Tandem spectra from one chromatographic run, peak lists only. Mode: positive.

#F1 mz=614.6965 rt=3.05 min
102.0660 337
124.0790 267
133.0845 999
134.0885 119
144.0755 431
146.0922 157
155.0966 171
166.0884 462
168.1042 102
177.1104 667
188.1017 173
210.1156 128
221.1365 212
265.1596 109

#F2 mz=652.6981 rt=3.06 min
102.0634 335
124.0760 298
131.0647 62
133.0804 999
144.0709 129
146.0881 233
155.0925 139
166.0824 100
168.0984 54
175.0898 68
177.1051 579
178.1082 74
188.0964 98
221.1294 130

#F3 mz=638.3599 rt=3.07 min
102.0635 404
124.0758 312
131.0645 94
133.0803 999
134.0843 81
144.0709 99
146.0876 136
155.0923 228
166.0824 99
168.0989 60
177.1044 531
188.0966 57
210.1072 73
221.1279 92

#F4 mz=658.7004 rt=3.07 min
102.0637 290
124.0753 256
133.0807 999
144.0704 530
146.0878 125
155.0933 161
160.0391 84
166.0831 388
177.1051 739
188.0944 205
210.1048 131
221.1311 236
437.2158 104
481.2412 79

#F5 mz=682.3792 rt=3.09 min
102.0623 275
117.0850 58
124.0748 297
133.0793 999
134.0825 77
144.0703 177
146.0866 144
155.0925 79
166.0826 107
168.0963 68
177.1032 492
188.0934 74
221.1272 105
265.1537 64

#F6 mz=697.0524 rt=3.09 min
102.0623 307
113.0531 63
124.0741 342
133.0796 999
134.0831 101
144.0701 293
146.0864 195
155.0915 259
166.0822 167
168.0993 94
177.1036 621
178.1057 100
188.0953 109
221.1285 125

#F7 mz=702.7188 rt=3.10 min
102.0623 330
117.0840 92
124.0747 139
133.0801 999
144.0690 459
146.0880 140
155.0920 172
160.0365 101
166.0815 342
175.0910 92
177.1035 696
188.0941 176
210.1041 111
221.1283 190

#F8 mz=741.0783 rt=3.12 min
102.0625 277
111.0684 77
117.0856 107
124.0755 522
133.0797 999
134.0853 79
144.0705 176
146.0873 258
155.0910 293
175.0895 107
177.1039 613
178.1088 118
188.0975 80
221.1274 194

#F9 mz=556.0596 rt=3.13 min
89.0558 74
102.0629 510
111.0674 103
115.0705 83
117.0876 84
124.0751 348
133.0805 999
144.0695 157
146.0864 163
155.0909 111
175.0863 89
177.1039 472
188.0953 84
221.1277 128

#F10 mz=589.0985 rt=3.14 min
102.0663 541
117.0893 61
124.0791 458
131.0665 59
133.0844 999
134.0877 81
144.0751 156
146.0918 328
155.0968 136
160.0441 61
166.0874 113
177.1102 536
178.1127 65
221.1350 139

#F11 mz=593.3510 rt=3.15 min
102.0670 375
124.0780 233
133.0840 999
144.0748 227
146.0912 225
155.0984 88
166.0887 202
168.1054 76
177.1102 534
178.1149 75
188.1032 87
190.1187 80
204.0686 76
221.1363 121

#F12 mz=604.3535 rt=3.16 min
102.0659 420
124.0786 351
133.0842 999
134.0892 106
138.0289 90
144.0745 372
146.0917 198
155.0967 182
166.0882 140
168.1033 125
175.0924 93
177.1100 706
188.1006 121
221.1364 185

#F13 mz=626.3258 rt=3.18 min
102.0584 319
124.0708 212
133.0742 647
144.0647 209
146.0815 224
155.0858 144
166.0757 120
168.0913 87
177.0969 507
221.1180 133
540.9620 116
621.9770 79
622.9781 999
623.9807 344

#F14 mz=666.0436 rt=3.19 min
102.0510 459
124.0607 418
131.0488 70
133.0648 999
134.0672 89
144.0533 131
146.0699 257
155.0735 198
166.0630 74
168.0791 69
175.0668 54
177.0839 537
178.0865 50
221.1027 132

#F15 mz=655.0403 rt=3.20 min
102.0510 479
117.0716 54
124.0605 385
131.0480 70
133.0645 999
134.0686 51
144.0531 83
146.0701 278
155.0738 179
166.0627 73
168.0782 82
177.0835 515
199.0926 56
221.1028 92

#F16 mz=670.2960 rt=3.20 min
102.0514 329
124.0604 424
133.0644 999
134.0674 62
144.0534 223
146.0696 260
155.0731 171
166.0630 155
168.0801 107
175.0666 68
177.0834 556
188.0729 81
190.0882 63
221.1019 128

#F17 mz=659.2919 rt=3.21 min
102.0513 340
113.0414 78
117.0719 74
124.0604 336
131.0485 66
133.0645 999
144.0537 205
146.0702 291
155.0744 146
166.0626 155
168.0805 82
177.0833 508
221.1013 121
393.1444 72

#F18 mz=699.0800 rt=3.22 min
102.0542 408
117.0755 57
124.0645 408
131.0519 56
133.0689 999
134.0713 63
144.0576 87
146.0745 293
155.0780 200
168.0846 76
175.0726 55
177.0889 521
178.0913 57
221.1085 93

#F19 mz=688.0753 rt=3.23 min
102.0540 485
111.0572 83
113.0441 62
117.0761 63
124.0642 556
133.0685 999
134.0727 83
146.0742 412
155.0790 210
168.0866 73
175.0734 86
177.0889 573
178.0906 71
221.1100 80

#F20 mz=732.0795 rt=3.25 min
102.0519 391
117.0726 48
124.0617 351
131.0498 46
133.0658 999
134.0683 59
144.0550 60
146.0712 254
155.0752 198
168.0807 95
175.0690 46
177.0851 547
199.0945 52
221.1045 98

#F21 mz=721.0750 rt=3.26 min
102.0516 411
111.0556 49
117.0724 101
124.0613 420
131.0499 56
133.0650 999
134.0687 58
146.0710 267
155.0743 291
168.0802 99
175.0677 69
177.0849 481
199.0939 74
221.1050 98

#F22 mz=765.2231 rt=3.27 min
102.0691 388
113.0610 37
117.0924 54
124.0824 392
131.0713 52
133.0882 999
134.0911 46
146.0958 267
155.1010 188
168.1086 85
175.0987 54
177.1149 488
199.1281 48
221.1418 84

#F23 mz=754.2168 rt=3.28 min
102.0687 384
113.0615 51
117.0935 52
124.0823 416
131.0716 79
133.0879 999
134.0911 63
146.0955 323
155.1003 211
168.1087 98
175.0984 64
177.1148 506
199.1283 63
221.1420 77

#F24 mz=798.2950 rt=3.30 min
102.0756 356
117.1003 61
124.0905 445
131.0803 65
133.0967 999
134.0994 51
146.1052 270
155.1111 194
168.1197 93
175.1094 65
177.1262 535
178.1295 57
199.1405 82
221.1561 118

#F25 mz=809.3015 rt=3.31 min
102.0756 289
113.0684 41
117.1001 68
124.0904 385
131.0797 39
133.0965 999
134.0997 56
146.1053 246
155.1109 191
168.1195 98
175.1100 65
177.1261 526
199.1403 65
221.1556 100

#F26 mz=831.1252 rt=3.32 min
102.0521 354
117.0732 71
124.0617 430
131.0500 60
133.0659 999
134.0690 65
146.0715 269
155.0751 163
168.0813 108
175.0695 68
177.0853 530
178.0883 56
199.0947 62
221.1043 98

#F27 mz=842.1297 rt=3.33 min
102.0519 340
113.0427 47
117.0730 65
124.0617 360
131.0499 61
133.0660 999
134.0684 43
146.0712 306
155.0752 205
168.0807 111
175.0691 65
177.0854 545
199.0943 51
221.1050 119

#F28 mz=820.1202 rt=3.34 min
102.0516 457
113.0421 61
117.0739 82
124.0612 428
131.0491 92
133.0655 999
146.0715 351
155.0752 180
168.0806 140
175.0688 104
177.0853 600
190.0910 55
199.0936 56
221.1043 166

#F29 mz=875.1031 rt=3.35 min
102.0473 311
113.0367 44
117.0675 56
124.0560 316
131.0441 69
133.0596 999
134.0622 45
146.0646 251
155.0677 166
168.0735 104
175.0615 60
177.0771 515
199.0850 73
221.0944 124

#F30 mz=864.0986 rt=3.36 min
102.0467 304
117.0672 74
124.0558 391
131.0435 102
133.0594 999
134.0622 65
146.0641 318
155.0681 198
168.0730 133
175.0610 90
177.0767 452
199.0854 90
221.0941 153
265.1119 48

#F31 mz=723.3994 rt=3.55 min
102.0612 681
133.0792 999
138.0246 367
144.0688 352
146.0875 556
155.0884 632
166.0808 994
177.1024 992
187.0829 298
188.0924 303
204.0617 500
210.1083 344
221.1287 458
437.2140 300

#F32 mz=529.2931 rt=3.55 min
102.0612 415
111.0671 157
113.0545 173
124.0732 259
133.0785 999
138.0234 340
145.0093 174
145.0520 170
146.0868 171
174.0628 157
177.1035 297
189.0324 179
196.0760 207
207.0437 191

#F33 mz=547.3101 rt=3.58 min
102.0641 511
124.0748 378
133.0796 999
137.0426 204
138.0272 194
144.0708 590
146.0871 197
161.0397 156
166.0837 209
168.0998 164
177.1035 284
184.0642 448
188.0958 148
254.1351 155

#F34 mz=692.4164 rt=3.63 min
102.0670 461
124.0789 983
133.0852 846
144.0766 671
146.0932 791
155.0974 520
166.0894 856
177.1123 999
182.0559 442
188.1017 891
207.7894 420
210.1183 383
221.1373 400
232.1282 807

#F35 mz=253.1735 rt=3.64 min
115.9571 87
119.0790 108
133.0587 101
138.0155 70
146.9164 69
168.1253 66
170.0219 90
172.9378 77
173.1287 63
176.9763 71
185.0685 65
193.0816 63
193.1044 65
253.1727 999

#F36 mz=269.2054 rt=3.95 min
95.0843 115
109.0996 161
111.0789 188
135.0783 174
135.1156 144
137.0924 252
139.0729 346
149.1302 258
151.1465 322
153.0878 104
167.1423 203
191.1405 150
195.1345 999
255.1547 165

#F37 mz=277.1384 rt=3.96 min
97.0473 65
105.0706 82
133.0660 123
147.0445 56
147.1169 64
149.0180 65
189.0212 83
198.1257 77
205.0387 56
212.0671 58
213.1598 58
221.1534 62
224.0360 58
277.1364 999

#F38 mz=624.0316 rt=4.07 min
393.9687 28
455.9859 24
475.9919 28
477.9882 49
540.0050 121
558.0150 37
622.0287 999
624.0313 21

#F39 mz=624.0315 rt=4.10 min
393.9705 32
413.9754 21
455.9855 31
475.9926 32
477.9871 47
540.0046 121
558.0159 40
622.0286 999
624.0321 26

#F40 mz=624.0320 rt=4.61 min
393.9694 28
413.9753 21
455.9843 25
475.9916 31
477.9879 45
540.0039 119
558.0144 38
622.0285 999
624.0293 22

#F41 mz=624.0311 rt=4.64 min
393.9694 27
413.9760 23
455.9854 27
475.9925 22
477.9875 47
540.0041 109
558.0141 36
622.0284 999
624.0324 20

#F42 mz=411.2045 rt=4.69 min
113.9760 740
127.9917 883
142.0067 719
155.9848 626
156.0251 384
159.9811 367
165.0376 333
170.0003 999
188.0101 362
197.0843 428
212.0484 810
213.0568 540
249.0783 590
272.0919 420

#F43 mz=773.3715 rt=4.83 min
175.0135 82
231.0764 49
275.0663 47
331.1283 999
332.1311 158
333.1340 20
387.1907 693
388.1930 179
389.1971 23

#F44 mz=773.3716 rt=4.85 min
101.0557 28
175.0126 93
227.0448 34
231.0742 80
241.0733 25
275.0656 59
276.0691 41
331.1277 999
332.1314 161
333.1341 40
387.1890 728
388.1934 171
389.1973 43
437.1903 39

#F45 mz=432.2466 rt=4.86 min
103.0545 22
105.0682 101
107.0826 56
119.0848 84
129.0559 23
133.0639 999
134.0665 136
135.0784 62
147.0624 22
151.0741 48
175.0148 73
191.1435 24
331.1275 127
332.1342 24

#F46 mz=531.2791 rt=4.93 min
107.0862 32
111.0451 22
117.0711 22
119.0870 999
120.0898 73
133.0660 162
135.0813 89
263.1299 101

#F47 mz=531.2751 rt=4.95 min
107.0856 40
117.0693 22
118.0854 21
119.0858 999
120.0891 88
133.0654 127
135.0803 103
263.1284 76

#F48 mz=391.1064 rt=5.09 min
156.0124 77
217.1225 102
220.0122 112
223.0293 75
233.1540 106
250.0522 120
263.0368 126
291.0667 895
292.0717 119
307.0229 77
325.1306 75
333.0612 92
335.0559 999
336.0601 206

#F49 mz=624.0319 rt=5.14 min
393.9687 32
455.9863 28
475.9917 25
477.9879 49
540.0041 112
558.0139 40
622.0284 999
624.0307 25

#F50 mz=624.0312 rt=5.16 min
393.9689 35
413.9760 26
415.9709 22
455.9854 28
475.9926 33
477.9873 53
540.0043 124
558.0134 41
622.0283 999

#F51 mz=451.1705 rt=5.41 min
174.0974 152
184.0718 420
193.0819 161
216.0640 144
261.1449 187
271.1162 176
282.2746 150
301.0044 146
311.2579 403
311.7974 159
325.0558 141
355.0401 157
359.0779 146
451.1718 999

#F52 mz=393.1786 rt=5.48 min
123.0434 109
133.0489 77
133.1039 76
150.0295 78
171.0146 88
184.0726 155
194.0637 78
221.0875 77
277.1223 92
284.2422 77
307.9925 109
311.1097 78
327.1594 87
393.1776 999

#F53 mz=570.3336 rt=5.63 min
56.9947 40
98.9823 42
104.1050 82
124.0814 44
124.9967 71
155.0110 127
173.0157 47
184.0708 795
185.0737 73
261.0361 46
312.1169 76
313.2707 999
314.2750 94
317.0583 43

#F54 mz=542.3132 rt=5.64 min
104.1053 300
146.9791 220
184.0706 61
240.0947 25
337.1986 25
337.2681 111
338.2708 49
439.2119 30
483.2401 999
484.2436 281
485.2462 47
502.3225 47
542.3109 170

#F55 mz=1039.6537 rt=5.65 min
104.1052 126
184.0708 214
502.3215 45
520.3318 999
521.3345 233
522.3364 41
1039.6539 110

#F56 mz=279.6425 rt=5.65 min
104.1047 345
112.9891 349
118.9188 179
124.9976 351
136.9291 740
154.9394 199
162.9439 408
163.0132 109
166.0603 121
180.9536 421
184.0705 999
192.9534 135
198.9631 153
210.9633 130

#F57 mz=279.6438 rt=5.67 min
104.1045 386
112.9904 323
118.9183 275
124.9981 299
136.9296 364
139.0269 190
162.9450 499
180.9543 301
181.0242 134
184.0711 999
192.9520 150
198.9630 182
210.9677 164
241.0991 132

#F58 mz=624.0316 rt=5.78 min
393.9680 30
415.9713 21
455.9845 24
475.9913 31
477.9881 47
540.0042 117
558.0143 34
622.0283 999
624.0302 22

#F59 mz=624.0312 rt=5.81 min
393.9691 23
455.9855 22
475.9918 27
477.9879 42
540.0035 102
558.0157 36
622.0289 999
624.0305 26

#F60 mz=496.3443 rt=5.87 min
104.1076 437
105.1102 23
125.0002 195
166.0627 77
184.0762 999
185.0769 170
186.0777 21
258.1105 66
313.2740 153
314.2765 29
478.3292 133
479.3319 29
496.3420 280

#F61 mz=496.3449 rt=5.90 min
104.1083 529
105.1101 49
125.0004 357
163.0154 32
166.0628 143
184.0771 999
185.0768 305
186.0777 43
258.1104 124
313.2738 278
314.2769 49
478.3294 229
479.3326 49
496.3416 313

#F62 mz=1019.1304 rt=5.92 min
104.1065 333
184.0732 427
378.9871 57
459.2469 56
460.2486 49
478.3273 108
496.3380 999
497.3414 309
498.3435 57
518.3193 97
519.3240 76
653.3568 44
673.2410 79
991.6691 78

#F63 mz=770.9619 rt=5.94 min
104.1064 655
105.1099 155
134.0874 123
146.0979 140
184.0730 999
282.0082 101
378.9881 138
390.9949 100
459.2464 98
478.3354 107
479.3349 119
496.3380 831
497.3391 181
518.3166 132

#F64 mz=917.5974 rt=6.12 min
155.0100 58
266.2834 141
284.2950 96
308.2930 73
339.2889 999
340.2921 200
419.2532 84
420.2858 76
438.2972 677
439.3001 156
462.2960 259
463.2995 64
480.3076 991
481.3099 218

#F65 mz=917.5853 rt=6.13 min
155.0075 48
266.2796 181
284.2904 87
308.2893 72
339.2847 999
340.2868 284
419.2498 110
420.2809 78
438.2904 561
439.2924 122
462.2906 206
463.2944 55
480.3015 736
481.3036 234

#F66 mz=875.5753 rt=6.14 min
104.1040 78
184.0729 47
266.2819 430
267.2839 52
284.2911 213
285.2932 46
364.2573 100
420.2797 146
421.2839 60
438.2913 999
439.2940 180
485.2670 42
522.3442 74
544.3292 69

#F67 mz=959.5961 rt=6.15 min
104.1057 111
184.0712 227
308.2879 29
339.2839 217
340.2861 45
438.2911 39
462.2908 60
480.3021 202
481.3066 33
504.3376 66
522.3474 999
523.3502 276
524.3518 81
544.3288 39

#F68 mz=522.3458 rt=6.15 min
104.1050 324
124.9969 125
166.0586 39
184.0709 999
185.0724 102
258.1036 47
339.2812 83
504.3323 84
505.3348 22
522.3444 266

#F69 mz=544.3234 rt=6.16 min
104.1044 282
146.9779 188
184.0685 47
339.2806 156
340.2842 55
441.2247 24
485.2513 999
486.2546 237
487.2556 66
504.3296 47
544.3226 160

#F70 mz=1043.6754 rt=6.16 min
104.1045 106
184.0689 211
504.3322 44
522.3434 999
523.3453 263
524.3462 44
1043.6759 130

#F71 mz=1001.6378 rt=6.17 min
104.1044 184
184.0689 213
240.0931 22
480.3322 928
481.3357 224
482.3383 40
504.3300 55
522.3419 999
523.3448 277
524.3450 51

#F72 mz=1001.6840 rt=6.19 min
104.1063 158
181.0237 31
184.0724 227
240.0970 24
480.3419 823
481.3450 210
482.3496 43
504.3421 48
505.3434 20
522.3522 999
523.3552 242
524.3568 52
1001.6846 157

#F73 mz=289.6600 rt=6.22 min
125.0012 279
166.0641 208
170.9149 286
180.9104 194
184.0736 660
188.9272 265
196.9307 593
206.9263 389
214.9417 424
237.9945 859
240.0999 578
252.9575 374
256.0042 999
258.0037 405

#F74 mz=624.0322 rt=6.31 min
331.9534 23
393.9694 32
415.9713 21
455.9862 29
475.9925 29
477.9872 50
540.0058 116
558.0159 39
622.0289 999
624.0319 25

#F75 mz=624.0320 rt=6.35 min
393.9697 26
455.9858 28
475.9919 28
477.9883 49
540.0049 126
558.0144 41
622.0286 999
624.0324 24

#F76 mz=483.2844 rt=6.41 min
136.9305 447
137.0582 151
155.0067 141
176.9917 696
192.9577 202
210.9684 222
292.3052 223
310.0135 134
339.2860 146
340.2941 134
425.2513 181
441.2028 149
443.2509 999
459.2176 389

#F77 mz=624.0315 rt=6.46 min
393.9691 28
413.9761 26
455.9850 24
475.9918 28
477.9877 44
540.0048 115
558.0145 39
622.0285 999
624.0334 23

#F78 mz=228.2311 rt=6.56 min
100.9320 107
100.9763 96
105.9336 111
114.0884 110
115.9611 134
117.0674 122
117.9356 139
118.9422 114
128.9366 80
144.9191 81
145.9279 226
146.9303 110
163.9428 139
228.2302 999

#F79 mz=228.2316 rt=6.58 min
97.9693 185
100.9316 493
100.9544 130
113.9649 282
116.9707 113
117.9326 136
127.9760 115
135.9413 176
145.9266 164
147.0894 206
163.9384 180
175.1087 113
188.1204 132
228.2312 999

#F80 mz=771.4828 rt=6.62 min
133.0868 75
184.0720 425
185.0739 93
283.9595 41
292.2285 40
312.8584 41
323.9101 46
341.3022 164
342.2432 56
342.3115 52
438.2245 43
604.5462 45
620.5448 40
771.4828 999

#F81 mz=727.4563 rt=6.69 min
171.0682 11
184.0712 39
226.8078 12
247.2016 17
248.0845 12
291.2271 14
311.1986 13
337.2738 30
341.3001 26
558.5647 11
587.5222 15
622.0272 13
706.7700 11
727.4563 999

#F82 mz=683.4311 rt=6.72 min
71.0618 10
133.0852 11
162.0541 10
177.1110 14
184.0703 17
243.1222 9
285.9843 9
292.2361 9
340.2858 8
341.3040 8
342.2982 10
597.3165 17
680.4022 8
683.4320 999

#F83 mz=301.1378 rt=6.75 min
118.9195 204
118.9994 84
136.9298 999
154.9402 369
159.1911 134
172.9509 230
174.9431 310
186.2215 131
192.9539 385
210.9655 314
228.9791 226
298.3420 91
299.3444 294
301.1334 129

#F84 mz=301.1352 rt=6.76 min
112.9884 511
118.9176 543
136.9282 999
149.1299 165
154.9405 577
162.9418 444
172.9446 244
184.0696 970
187.2213 316
192.9536 395
198.9655 184
210.9636 320
228.9713 246
299.3448 377

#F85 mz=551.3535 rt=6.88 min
98.9829 82
106.0503 46
155.0097 167
173.0196 91
184.0725 401
185.0750 61
275.2686 66
293.2821 84
367.3195 791
368.3223 242
380.3147 124
381.3213 38
447.2802 56
551.3533 999

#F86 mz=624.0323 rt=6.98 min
393.9690 33
413.9755 23
415.9702 23
455.9865 27
475.9922 27
477.9875 52
540.0041 133
558.0151 40
622.0282 999

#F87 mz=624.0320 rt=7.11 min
393.9694 25
455.9857 24
475.9922 24
477.9869 51
540.0042 113
558.0144 37
622.0284 999
624.0308 25

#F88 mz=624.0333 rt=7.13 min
393.9706 29
455.9868 25
475.9922 24
477.9882 42
540.0053 110
558.0146 39
622.0289 999
624.0320 25

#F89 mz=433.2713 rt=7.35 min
107.0845 693
112.9981 462
139.0186 424
163.0248 549
169.0266 999
173.9992 443
181.1200 449
185.0089 612
194.0417 418
205.1219 437
228.0430 418
273.0739 662
321.2050 549
321.2437 493

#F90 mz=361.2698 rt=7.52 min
129.8289 141
131.0753 119
133.9355 134
143.9054 119
146.0643 113
148.1038 121
161.0133 124
196.8289 134
226.0602 170
243.1656 141
248.0252 130
299.9158 121
359.2019 124
361.2698 999

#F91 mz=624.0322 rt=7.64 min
331.9536 23
393.9692 38
413.9765 22
415.9723 22
455.9864 30
475.9928 32
477.9890 53
540.0049 123
541.0082 20
558.0142 50
622.0285 999
624.0321 27

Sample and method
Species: Homo sapiens
MS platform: maXis
Method: organic extract, maXis
Material: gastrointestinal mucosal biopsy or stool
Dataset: Human dataset
Keywords: Human, Gastrointestinal tract
